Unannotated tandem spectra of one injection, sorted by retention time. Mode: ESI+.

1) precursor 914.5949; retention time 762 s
m/z | 相対強度
914.5966 | 864
886.5486 | 119
885.5484 | 272
858.5795 | 121
799.5488 | 125
640.2871 | 301
639.2816 | 653
608.2634 | 140
607.2535 | 538
606.2477 | 257
581.2659 | 174
580.2659 | 466
579.2566 | 999
566.2482 | 173
565.2430 | 490
552.2729 | 279
521.2523 | 209
504.2461 | 138
503.2441 | 299
400.1771 | 131
354.1682 | 164
332.1870 | 117

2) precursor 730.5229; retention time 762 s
m/z | 相対強度
730.5226 | 989
728.5123 | 182
727.5086 | 237
674.4616 | 212
673.4609 | 545
622.3670 | 154
621.3587 | 311
618.4080 | 169
617.4016 | 190
561.3414 | 510
449.2110 | 178
354.2440 | 724
353.1608 | 234
297.0975 | 448
280.0886 | 184
279.0853 | 999
261.0767 | 278
235.0960 | 254
233.0805 | 287
207.1002 | 383
205.0864 | 193
187.0750 | 153

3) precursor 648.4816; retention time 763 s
m/z | 相対強度
648.4810 | 930
646.4863 | 129
645.4924 | 130
434.2859 | 197
391.2461 | 250
390.2443 | 999
378.2274 | 159
372.2359 | 182
322.1651 | 125
305.1553 | 123
304.1543 | 144
286.1465 | 274
264.2685 | 158
245.1173 | 114
244.1390 | 147
217.0924 | 116
190.1213 | 421
140.0518 | 120
123.0987 | 139
122.0959 | 840
118.1222 | 460
107.0711 | 130

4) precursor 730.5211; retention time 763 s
m/z | 相対強度
730.5212 | 979
728.5075 | 356
674.4660 | 201
673.4659 | 443
621.3651 | 439
618.3972 | 195
617.4002 | 248
561.3382 | 669
449.2149 | 260
354.2447 | 432
353.1586 | 167
297.0974 | 257
280.0901 | 173
279.0859 | 999
262.0762 | 143
261.0749 | 214
251.0896 | 164
239.0847 | 150
235.0986 | 175
233.0804 | 279
217.0843 | 193
207.1013 | 218

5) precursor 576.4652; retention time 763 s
m/z | 相対強度
574.4689 | 58
574.4037 | 119
573.4011 | 82
558.4853 | 114
533.4101 | 101
532.4091 | 294
531.4074 | 999
414.3887 | 78
345.1985 | 134
291.2013 | 111
274.1953 | 61
165.0915 | 54
146.1198 | 74
106.0708 | 81
104.9978 | 136

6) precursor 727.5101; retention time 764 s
m/z | 相対強度
727.5078 | 307
725.4922 | 168
724.5034 | 237
723.5038 | 287
673.4601 | 108
666.5258 | 142
652.4865 | 104
651.4796 | 202
553.3862 | 136
539.3712 | 111
442.2790 | 149
355.2492 | 483
354.2466 | 999
353.1557 | 177
340.2181 | 151
297.0977 | 116
279.0858 | 418
233.0772 | 109
228.0862 | 147
215.0733 | 104
211.0805 | 104
207.0989 | 105

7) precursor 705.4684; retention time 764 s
m/z | 相対強度
705.4684 | 999
703.4903 | 20
660.4851 | 34
659.4793 | 100
646.4730 | 18
645.4613 | 44
630.4598 | 21
629.4531 | 88
628.4579 | 222
627.4551 | 363
518.3093 | 22
489.2840 | 19
478.2816 | 22
459.2564 | 19
451.2599 | 26
419.2417 | 18
417.2553 | 18
219.0936 | 41
189.0566 | 18
188.0532 | 102
173.0757 | 19
134.0960 | 32

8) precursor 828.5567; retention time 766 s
m/z | 相対強度
828.5577 | 999
825.6635 | 56
770.5472 | 222
769.5457 | 115
768.5431 | 282
738.4539 | 59
719.4491 | 57
712.4805 | 72
658.4317 | 61
656.4094 | 137
374.1579 | 143
356.1424 | 59
346.1645 | 100
334.1665 | 160
328.1540 | 78
306.1682 | 97
302.1732 | 118
288.1626 | 81
284.1609 | 109
277.1069 | 75
122.0924 | 61
118.1209 | 80

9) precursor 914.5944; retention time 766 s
m/z | 相対強度
914.5952 | 535
886.5511 | 158
885.5528 | 257
856.5891 | 192
800.5524 | 137
799.5490 | 205
640.2827 | 438
639.2804 | 797
608.2536 | 343
607.2538 | 690
606.2490 | 269
591.2598 | 258
581.2634 | 152
580.2659 | 581
579.2612 | 999
566.2463 | 222
565.2444 | 504
552.2728 | 444
521.2531 | 311
520.2470 | 125
504.2466 | 139
503.2411 | 410

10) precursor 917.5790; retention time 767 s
m/z | 相対強度
917.5822 | 999
915.6038 | 178
914.5981 | 128
886.5557 | 129
885.5517 | 109
799.5543 | 77
640.2848 | 193
639.2814 | 408
625.2223 | 142
608.2543 | 187
607.2543 | 397
606.2458 | 130
592.2667 | 98
591.2585 | 144
580.2629 | 316
579.2601 | 463
566.2458 | 139
565.2447 | 250
553.2744 | 88
552.2728 | 198
521.2537 | 109
503.2441 | 169

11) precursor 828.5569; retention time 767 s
m/z | 相対強度
828.5622 | 999
771.5558 | 80
770.5566 | 129
769.5416 | 76
768.5404 | 105
716.4285 | 99
659.4359 | 58
544.2921 | 44
374.1590 | 127
334.1692 | 114
332.1508 | 69
330.1637 | 49
328.1576 | 51
316.1559 | 51
306.1714 | 58
303.1753 | 43
300.1546 | 50
295.1223 | 113
284.1624 | 47
277.1058 | 124
249.1084 | 43
118.1237 | 43

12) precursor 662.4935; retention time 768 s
m/z | 相対強度
662.4960 | 999
660.5645 | 79
660.4616 | 85
659.4699 | 112
643.5945 | 79
575.3826 | 71
551.3602 | 79
550.3644 | 119
543.4414 | 70
532.8256 | 72
448.3824 | 70
439.2404 | 79
421.3010 | 105
420.3105 | 252
406.2111 | 73
405.2238 | 86
391.2531 | 112
390.2334 | 79
337.1624 | 117
336.1752 | 95
326.1167 | 100
287.1237 | 89

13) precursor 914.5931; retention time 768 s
m/z | 相対強度
914.5976 | 385
911.6443 | 148
886.5566 | 181
885.5504 | 278
799.5524 | 157
640.2843 | 313
639.2783 | 595
637.2939 | 161
608.2616 | 222
607.2535 | 748
606.2488 | 208
592.2648 | 118
591.2637 | 237
580.2639 | 409
579.2613 | 999
566.2457 | 168
565.2434 | 496
553.2719 | 190
552.2734 | 335
521.2535 | 194
503.2434 | 193
378.1907 | 184

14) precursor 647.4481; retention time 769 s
m/z | 相対強度
647.4504 | 999
591.3856 | 27
587.4327 | 15
537.3308 | 20
536.3273 | 48
535.3240 | 191
479.2581 | 22
475.3061 | 19
461.2503 | 19
424.1983 | 34
423.1971 | 65
390.2418 | 14
363.1781 | 13
349.1297 | 13
304.1539 | 22
286.1427 | 32
264.2710 | 17
229.0718 | 31
212.0602 | 14
211.0592 | 59
193.0503 | 39
190.1214 | 20

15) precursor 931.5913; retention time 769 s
m/z | 相対強度
931.5922 | 999
929.6436 | 423
928.5937 | 88
885.5556 | 151
869.6170 | 141
654.3004 | 182
653.2946 | 362
621.2778 | 107
607.2497 | 102
606.2391 | 101
594.2754 | 265
593.2744 | 375
579.2540 | 148
566.2903 | 174
566.2515 | 169
565.2416 | 426
521.2480 | 108
504.2561 | 104
503.2425 | 154
494.2639 | 86
479.3102 | 140
350.1748 | 84

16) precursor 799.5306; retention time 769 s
m/z | 相対強度
799.5346 | 999
796.4754 | 35
783.5291 | 48
647.4559 | 43
627.6692 | 45
545.3076 | 47
544.2964 | 57
543.2883 | 156
498.3159 | 90
497.3077 | 391
384.2538 | 60
370.2397 | 149
359.2624 | 46
352.2331 | 69
340.2270 | 34
321.2041 | 42
320.2108 | 44
314.2704 | 35
313.2735 | 35
243.0853 | 45
217.0979 | 44
185.0390 | 39

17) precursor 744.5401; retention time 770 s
m/z | 相対強度
744.5375 | 961
742.6071 | 107
742.5223 | 439
741.6680 | 83
741.5338 | 223
709.3766 | 999
633.4824 | 87
633.4147 | 152
632.4121 | 146
630.3975 | 77
620.2977 | 105
576.3638 | 92
547.4618 | 95
545.3852 | 84
518.2693 | 89
495.2939 | 97
340.2357 | 89
338.2795 | 80
311.2455 | 80
251.0909 | 123
207.1364 | 87
122.0944 | 227

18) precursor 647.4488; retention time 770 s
m/z | 相対強度
647.4510 | 999
645.4864 | 10
591.3851 | 17
536.3286 | 54
535.3253 | 237
479.2610 | 15
461.2493 | 14
424.2031 | 18
423.1995 | 48
405.1904 | 21
335.2177 | 10
286.1391 | 10
264.2654 | 17
213.0728 | 16

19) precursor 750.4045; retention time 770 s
m/z | 相対強度
748.5104 | 51
713.3856 | 66
712.3849 | 180
711.3806 | 581
710.3829 | 467
709.3806 | 999
693.3472 | 55
633.3049 | 54
559.2731 | 41

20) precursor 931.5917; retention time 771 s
m/z | 相対強度
931.5936 | 999
929.6402 | 258
928.6544 | 81
886.5806 | 103
885.5621 | 100
869.6342 | 86
843.5569 | 88
654.3004 | 163
653.2917 | 206
647.4370 | 81
608.2556 | 71
607.2513 | 110
594.2747 | 119
593.2777 | 474
566.2794 | 102
566.2479 | 166
565.2477 | 384
522.2529 | 81
521.2526 | 128
503.2387 | 73
451.2336 | 70
321.1716 | 73

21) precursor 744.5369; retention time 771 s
m/z | 相対強度
744.5371 | 999
742.6741 | 104
742.6057 | 66
742.5220 | 616
741.5415 | 87
710.3808 | 65
709.3770 | 810
693.3571 | 63
635.3787 | 95
633.4189 | 87
632.4141 | 158
631.4036 | 73
630.3985 | 83
625.4641 | 63
575.3580 | 106
520.2875 | 98
518.2720 | 96
308.1476 | 76
269.0983 | 65
251.0927 | 158
234.1501 | 89
189.0866 | 64

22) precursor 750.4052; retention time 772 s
m/z | 相対強度
748.5062 | 76
747.4999 | 154
713.3824 | 42
712.3808 | 214
711.3800 | 550
710.3842 | 460
709.3803 | 999
693.3483 | 49
251.0910 | 76

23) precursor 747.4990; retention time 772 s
m/z | 相対強度
747.5005 | 266
745.5417 | 46
744.5358 | 62
711.3807 | 212
710.3823 | 372
709.3811 | 999
251.0911 | 120

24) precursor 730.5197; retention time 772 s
m/z | 相対強度
730.5214 | 999
728.5172 | 81
727.5146 | 191
478.3169 | 140
477.4044 | 82
477.3184 | 283
417.2899 | 192
392.2867 | 95
391.2804 | 302
356.2523 | 111
355.2520 | 315
354.2452 | 472
321.2050 | 78
294.1359 | 214
280.1599 | 70
279.0847 | 147
261.0758 | 69
251.1018 | 87
248.1370 | 85
239.0883 | 70
215.0672 | 78
205.0803 | 88

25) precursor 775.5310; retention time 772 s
m/z | 相対強度
775.5345 | 999
772.5138 | 45
772.0596 | 51
715.5088 | 44
665.4127 | 117
664.4099 | 66
663.4132 | 99
646.3696 | 48
637.8468 | 50
587.2786 | 63
554.3298 | 62
551.2876 | 78
534.2721 | 65
477.2024 | 66
374.2490 | 62
355.2419 | 51
206.0339 | 116
146.1187 | 95
104.1046 | 91

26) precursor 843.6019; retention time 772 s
m/z | 相対強度
843.6030 | 999
841.6787 | 96
841.5082 | 103
840.6956 | 77
840.4918 | 132
784.5851 | 170
783.5852 | 135
650.4767 | 105
649.4719 | 110
567.3345 | 79
566.2942 | 105
519.4190 | 162
418.3980 | 98
408.1583 | 184
332.2126 | 85
324.1855 | 93
324.1605 | 110
309.1372 | 103
234.1680 | 84
233.1407 | 92
218.1024 | 118
217.1046 | 219

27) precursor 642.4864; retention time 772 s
m/z | 相対強度
535.3238 | 854
495.3297 | 265
455.3308 | 504
439.2694 | 430
423.2039 | 332
390.2450 | 999
388.2318 | 322
370.2193 | 212
367.1422 | 227
358.2231 | 290
327.1459 | 282
310.1371 | 230
309.1327 | 509
253.0688 | 240
235.0568 | 340
225.0801 | 225
213.0747 | 340
207.0688 | 327
181.0877 | 332
181.0489 | 807
178.0676 | 240
163.0750 | 285

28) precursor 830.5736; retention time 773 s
m/z | 相対強度
830.5741 | 999
828.5606 | 182
771.5610 | 89
770.5516 | 154
768.5334 | 31
719.4670 | 39
710.5271 | 30
659.4320 | 29
658.4269 | 56
656.4096 | 31
374.1613 | 28
352.1784 | 32
335.1677 | 47
334.1666 | 154
316.1514 | 60
306.1678 | 66
295.1171 | 62
288.1633 | 50
277.1058 | 50
254.1013 | 30
249.1098 | 35
242.1531 | 32

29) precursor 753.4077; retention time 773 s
m/z | 相対強度
749.5093 | 45
713.3853 | 80
712.3800 | 428
711.3792 | 962
710.3825 | 684
709.3798 | 999
693.3444 | 47

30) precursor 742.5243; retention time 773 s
m/z | 相対強度
742.5231 | 999
687.4789 | 264
684.5162 | 165
635.3773 | 117
630.3999 | 166
575.3549 | 164
572.3858 | 124
518.2710 | 88
463.2285 | 90
441.2415 | 80
381.2269 | 110
317.1741 | 60
308.1458 | 109
269.1021 | 225
251.0915 | 731
234.1491 | 61
233.0808 | 230
223.0971 | 105
205.0832 | 235
189.0900 | 63
187.0727 | 62
177.0901 | 60

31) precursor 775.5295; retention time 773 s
m/z | 相対強度
775.5295 | 999
773.5986 | 70
773.5609 | 70
773.4387 | 43
773.0598 | 81
772.6647 | 48
772.5417 | 40
771.5481 | 72
667.5357 | 51
664.4445 | 61
664.4027 | 88
663.4124 | 222
646.3968 | 45
551.2785 | 72
440.1511 | 35
439.1574 | 51
425.2682 | 64
391.2808 | 39
337.2083 | 74
295.3228 | 51
273.1871 | 52
146.1187 | 38

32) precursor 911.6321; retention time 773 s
m/z | 相対強度
911.6290 | 581
885.5463 | 343
639.2827 | 479
637.2954 | 242
636.2941 | 212
607.2510 | 384
606.2507 | 348
592.2604 | 269
591.2593 | 999
580.2606 | 218
579.2608 | 881
577.2805 | 486
565.2424 | 280
560.2333 | 224
559.2360 | 366
552.2677 | 310
532.2390 | 164
531.2379 | 302
521.2556 | 220
503.2484 | 221
477.3179 | 203
415.2191 | 251

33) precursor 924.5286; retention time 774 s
m/z | 相対強度
924.5338 | 198
922.5281 | 318
922.0048 | 346
921.5279 | 662
920.5870 | 102
919.5598 | 85
903.5134 | 90
868.5865 | 89
645.2260 | 149
644.2316 | 206
643.2324 | 342
642.2222 | 111
628.2197 | 251
627.2183 | 415
626.2205 | 322
625.2206 | 999
595.1947 | 157
593.1896 | 225
583.2129 | 142
566.2009 | 87
549.2026 | 116
519.1917 | 84

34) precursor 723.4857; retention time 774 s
m/z | 相対強度
723.4872 | 362
721.4617 | 286
720.4796 | 77
666.5245 | 135
612.3778 | 100
611.3632 | 81
559.2528 | 107
555.4022 | 70
499.2423 | 245
424.2709 | 127
382.2195 | 70
381.2212 | 144
355.2495 | 311
354.2946 | 93
354.2465 | 999
352.2206 | 86
308.1455 | 84
269.1036 | 111
253.0973 | 79
252.0983 | 181
251.0918 | 155
205.0886 | 89

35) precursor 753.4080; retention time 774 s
m/z | 相対強度
713.3851 | 71
712.3827 | 321
711.3804 | 749
710.3839 | 504
709.3801 | 999
693.3488 | 57

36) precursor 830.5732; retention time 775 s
m/z | 相対強度
830.5752 | 999
828.5583 | 175
773.5316 | 33
771.5527 | 89
770.5536 | 208
768.5335 | 57
661.3890 | 39
659.4357 | 69
658.4252 | 98
657.4035 | 34
656.4038 | 53
484.2649 | 38
352.1739 | 59
335.1669 | 53
334.1640 | 185
316.1514 | 46
306.1677 | 38
295.1169 | 78
288.1560 | 82
277.1075 | 155
270.1501 | 34
259.0975 | 36

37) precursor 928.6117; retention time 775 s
m/z | 相対強度
928.6097 | 999
926.6617 | 129
925.6346 | 143
925.5283 | 123
924.5244 | 225
870.6094 | 138
869.6004 | 138
868.5919 | 153
654.3026 | 184
653.2990 | 225
628.2213 | 155
627.2164 | 116
607.2564 | 189
593.2753 | 206
565.2425 | 333
390.1975 | 218
373.1835 | 112
372.1767 | 157
354.1708 | 142
344.1911 | 123
326.1705 | 205
321.1915 | 128

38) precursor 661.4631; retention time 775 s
m/z | 相対強度
661.4656 | 999
659.5621 | 87
659.4775 | 156
658.9312 | 77
658.5012 | 156
550.3352 | 83
549.3415 | 175
507.3276 | 92
490.3321 | 123
489.3174 | 95
478.3220 | 138
477.3138 | 161
439.2063 | 104
405.2251 | 103
404.2278 | 133
392.2407 | 79
390.2438 | 100
375.2075 | 84
267.1910 | 88
254.2483 | 103
233.0862 | 77
157.0988 | 77

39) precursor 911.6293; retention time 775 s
m/z | 相対強度
911.6334 | 518
886.5466 | 131
885.5488 | 237
747.5028 | 136
639.2798 | 491
637.3000 | 348
607.2532 | 364
606.2473 | 203
592.2629 | 210
591.2576 | 999
579.2593 | 425
577.2820 | 232
575.2698 | 117
565.2417 | 401
559.2318 | 119
552.2763 | 171
531.2378 | 278
521.2545 | 127
503.2417 | 166
477.3227 | 232
415.2204 | 121
360.1814 | 115

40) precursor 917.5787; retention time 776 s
m/z | 相対強度
917.5818 | 999
915.5980 | 432
885.5493 | 179
643.2333 | 160
640.2825 | 156
639.2831 | 365
626.2257 | 129
625.2205 | 436
608.2545 | 142
607.2544 | 294
606.2437 | 164
593.1962 | 117
592.2639 | 201
591.2593 | 505
580.2628 | 288
579.2615 | 486
566.2469 | 111
565.2444 | 158
559.2392 | 157
552.2718 | 179
531.2380 | 115
503.2459 | 159

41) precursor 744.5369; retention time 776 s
m/z | 相対強度
744.5377 | 833
742.5209 | 344
709.3788 | 947
688.4855 | 105
687.4775 | 304
684.5140 | 140
635.3735 | 118
575.3532 | 257
572.3926 | 163
515.3345 | 129
463.2289 | 79
403.2085 | 84
308.1498 | 124
305.1714 | 94
270.1039 | 110
269.1022 | 601
252.0949 | 169
251.0907 | 999
233.0801 | 395
223.0955 | 154
205.0855 | 244
189.0907 | 78

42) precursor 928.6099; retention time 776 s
m/z | 相対強度
928.6123 | 999
926.6697 | 76
925.5278 | 73
870.6163 | 98
869.5952 | 87
868.5901 | 171
816.4891 | 99
808.5598 | 52
756.4670 | 53
654.3005 | 57
653.2922 | 154
628.2158 | 120
627.2244 | 60
593.2779 | 70
565.2515 | 77
408.2045 | 77
390.1906 | 170
372.1800 | 167
354.1755 | 50
344.1847 | 110
328.1918 | 48
326.1751 | 97

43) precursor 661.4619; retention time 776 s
m/z | 相対強度
661.4631 | 999
659.4748 | 213
658.5785 | 77
658.4971 | 105
550.3350 | 77
491.3155 | 80
489.3221 | 112
404.2319 | 206
390.2455 | 93
381.2254 | 75
377.1917 | 116
372.2428 | 104
372.1998 | 71
344.3605 | 80
295.2206 | 85
254.2483 | 113
243.2073 | 125
236.1459 | 71
223.0946 | 89
207.0629 | 78
187.0681 | 78
137.1320 | 119

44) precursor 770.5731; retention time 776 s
m/z | 相対強度
770.5806 | 301
768.6223 | 70
768.4951 | 68
767.6281 | 57
726.5490 | 78
664.4100 | 69
663.4124 | 153
662.3800 | 71
502.2299 | 59
493.2664 | 81
415.3770 | 62
401.3113 | 59
384.1970 | 55
381.1463 | 92
356.2500 | 103
355.2473 | 358
354.9254 | 62
354.2455 | 999
279.0758 | 65
206.0996 | 72
146.1169 | 203
119.0165 | 90

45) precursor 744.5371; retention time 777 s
m/z | 相対強度
744.5385 | 881
742.5251 | 125
709.3818 | 837
688.4835 | 152
687.4810 | 310
685.5208 | 80
684.5187 | 195
627.4600 | 111
575.3558 | 249
572.3923 | 122
515.3324 | 74
463.2304 | 82
308.1501 | 77
270.1085 | 79
269.1030 | 689
252.0939 | 129
251.0925 | 999
233.0811 | 315
223.0959 | 125
205.0868 | 165
189.0924 | 83
187.0754 | 96

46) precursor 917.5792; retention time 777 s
m/z | 相対強度
917.5809 | 999
915.5984 | 526
885.5524 | 136
643.2268 | 160
640.2839 | 99
639.2844 | 346
637.3003 | 114
626.2234 | 182
625.2231 | 608
607.2543 | 236
593.2675 | 95
592.2656 | 153
591.2609 | 445
580.2628 | 166
579.2607 | 300
577.2834 | 134
565.2391 | 166
552.2725 | 152
532.2396 | 98
531.2380 | 97
504.2502 | 108
503.2426 | 104

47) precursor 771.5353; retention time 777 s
m/z | 相対強度
771.5386 | 174
769.5284 | 55
767.5163 | 69
664.4125 | 61
663.4073 | 150
623.4050 | 42
551.2800 | 50
533.2714 | 51
368.2676 | 51
356.2487 | 65
355.2488 | 222
354.2465 | 999
330.2449 | 43
146.1207 | 51
119.0149 | 51

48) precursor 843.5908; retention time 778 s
m/z | 相対強度
843.5845 | 999
841.5875 | 153
840.4990 | 239
784.5539 | 183
783.5625 | 338
782.5571 | 325
724.5259 | 136
670.4269 | 164
565.2414 | 155
558.3108 | 123
522.2629 | 136
503.2434 | 233
365.1815 | 174
364.1776 | 276
347.1686 | 144
346.1618 | 295
319.1785 | 136
318.1756 | 202
300.1515 | 200
146.1146 | 189
122.0977 | 246
118.1232 | 179

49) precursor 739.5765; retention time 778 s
m/z | 相対強度
737.6026 | 321
737.4924 | 397
737.4539 | 305
684.5137 | 649
632.4208 | 558
631.3953 | 368
630.3950 | 417
572.3960 | 490
460.2669 | 404
381.2269 | 337
354.2480 | 339
348.1432 | 321
308.1526 | 999
305.1719 | 438
290.1445 | 436
278.1432 | 394
269.1010 | 861
262.1441 | 501
251.0912 | 506
244.1333 | 470
234.1475 | 347
233.0801 | 329

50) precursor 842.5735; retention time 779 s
m/z | 相対強度
842.5745 | 999
839.6144 | 68
839.5054 | 66
787.5316 | 43
784.5571 | 40
782.5527 | 188
779.5798 | 39
670.4261 | 41
565.2471 | 82
558.3235 | 41
503.2418 | 50
426.2610 | 49
364.1719 | 77
347.1696 | 66
346.1662 | 315
328.1543 | 59
319.1781 | 58
318.1682 | 130
300.1588 | 137
282.1443 | 72
254.1533 | 46
146.1195 | 38

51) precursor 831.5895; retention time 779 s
m/z | 相対強度
831.5930 | 999
829.5922 | 496
828.5560 | 158
770.5589 | 126
768.5433 | 75
719.4686 | 92
658.4287 | 69
607.3649 | 64
354.2463 | 59
352.2267 | 82
352.1837 | 106
334.1645 | 129
306.1711 | 61
304.1620 | 73
295.1171 | 271
288.1593 | 141
277.1084 | 153
270.1469 | 75
259.0946 | 86
249.1062 | 63
233.1170 | 74
122.0993 | 84

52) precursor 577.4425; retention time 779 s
m/z | 相対強度
577.4455 | 999
575.4299 | 187
575.3692 | 122
574.4132 | 74
536.3979 | 45
535.3885 | 72
296.1865 | 56
295.1885 | 214
237.1359 | 86
149.1028 | 59

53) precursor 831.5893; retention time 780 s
m/z | 相対強度
831.5964 | 999
829.5918 | 312
828.5594 | 245
775.5458 | 63
773.5023 | 90
771.5443 | 80
770.5595 | 67
720.4787 | 123
719.4730 | 133
607.3444 | 126
587.4984 | 58
450.1419 | 106
355.1402 | 68
346.1710 | 67
334.1655 | 149
316.1510 | 76
296.1200 | 106
295.1189 | 390
277.1082 | 190
259.0984 | 157
233.1132 | 60
231.1037 | 56

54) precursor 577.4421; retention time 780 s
m/z | 相対強度
577.4446 | 999
575.4264 | 125
575.3184 | 51
574.4066 | 102
549.3883 | 66
535.3951 | 93
532.4180 | 63
295.1882 | 218
237.1484 | 72
159.1138 | 78

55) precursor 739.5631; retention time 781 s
m/z | 相対強度
739.5596 | 999
737.4970 | 663
736.5466 | 228
736.5087 | 300
684.5228 | 300
632.4130 | 514
630.3939 | 279
576.4340 | 279
575.4261 | 377
572.3890 | 341
570.3781 | 331
550.4102 | 353
354.2468 | 360
326.1578 | 243
308.1494 | 497
290.1461 | 288
262.1432 | 358
251.0902 | 209
244.1347 | 269
189.0504 | 219
188.0554 | 528
174.1320 | 207

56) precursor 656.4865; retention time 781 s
m/z | 相対強度
656.4849 | 455
654.4910 | 153
549.3396 | 527
546.3741 | 133
545.3584 | 96
544.3574 | 125
489.3246 | 87
477.3161 | 80
467.3335 | 324
446.3478 | 136
437.2165 | 410
377.1976 | 161
373.2121 | 84
325.0849 | 107
311.3005 | 112
236.1481 | 95
226.0793 | 163
225.0756 | 999
207.0638 | 157
197.0820 | 195
179.0705 | 327
151.0764 | 199

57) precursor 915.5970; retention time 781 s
m/z | 相対強度
915.6007 | 999
903.5119 | 91
643.2294 | 95
639.2863 | 209
637.3011 | 214
625.2198 | 486
607.2522 | 187
593.2625 | 97
593.1943 | 125
592.2616 | 341
591.2613 | 638
580.2631 | 158
579.2601 | 219
578.2809 | 95
577.2828 | 157
559.2308 | 191
552.2754 | 98
532.2414 | 87
531.2430 | 242
521.2568 | 99
504.2448 | 98
503.2407 | 93

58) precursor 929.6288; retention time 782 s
m/z | 相対強度
929.6301 | 999
927.6616 | 163
926.6718 | 121
926.5103 | 110
925.5338 | 134
870.6053 | 161
869.6210 | 342
847.6570 | 106
654.3022 | 135
608.2659 | 132
607.2657 | 92
594.2721 | 118
593.2718 | 100
566.2577 | 89
565.2501 | 111
397.1985 | 89
391.1875 | 90
390.1903 | 193
372.1821 | 122
365.1313 | 89
354.1717 | 110
326.1754 | 101

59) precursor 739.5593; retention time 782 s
m/z | 相対強度
739.5601 | 617
737.5711 | 455
737.4984 | 999
736.6039 | 290
684.5230 | 334
659.4864 | 490
627.4479 | 385
576.4305 | 668
575.4266 | 617
572.3920 | 522
570.3742 | 299
465.2657 | 305
354.2437 | 652
308.1456 | 433
306.1364 | 430
280.1610 | 560
269.1030 | 325
262.1494 | 280
251.0916 | 420
219.0881 | 321
205.0817 | 296
188.0523 | 757

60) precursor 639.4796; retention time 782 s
m/z | 相対強度
637.8000 | 96
637.4234 | 113
468.3418 | 100
467.3325 | 204
389.2329 | 175
388.2306 | 389
356.2032 | 164
355.2097 | 231
339.1938 | 100
337.2014 | 129
248.1138 | 133
243.0929 | 93
228.0879 | 125
226.0811 | 129
225.0751 | 999
220.0769 | 129
207.0614 | 125
197.0812 | 157
179.0695 | 342
178.0664 | 234
163.0726 | 113
151.0760 | 249

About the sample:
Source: Cyanobacteria
Instrument: maXis
Study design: A crude extract library of field-collected marine cyanobacteria from Panama and the Red Sea, profiled by LC-MS/MS for natural product discovery. Each run is a different field collection, with no designed comparison between groups.
Preparation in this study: Crude extracts of field-collected cyanobacteria analysed by LC-MS/MS on a Bruker maXis instrument.
Material: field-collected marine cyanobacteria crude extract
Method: maXis LC-MS/MS
Title: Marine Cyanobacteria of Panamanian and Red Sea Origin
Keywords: cyanobacteria
MassIVE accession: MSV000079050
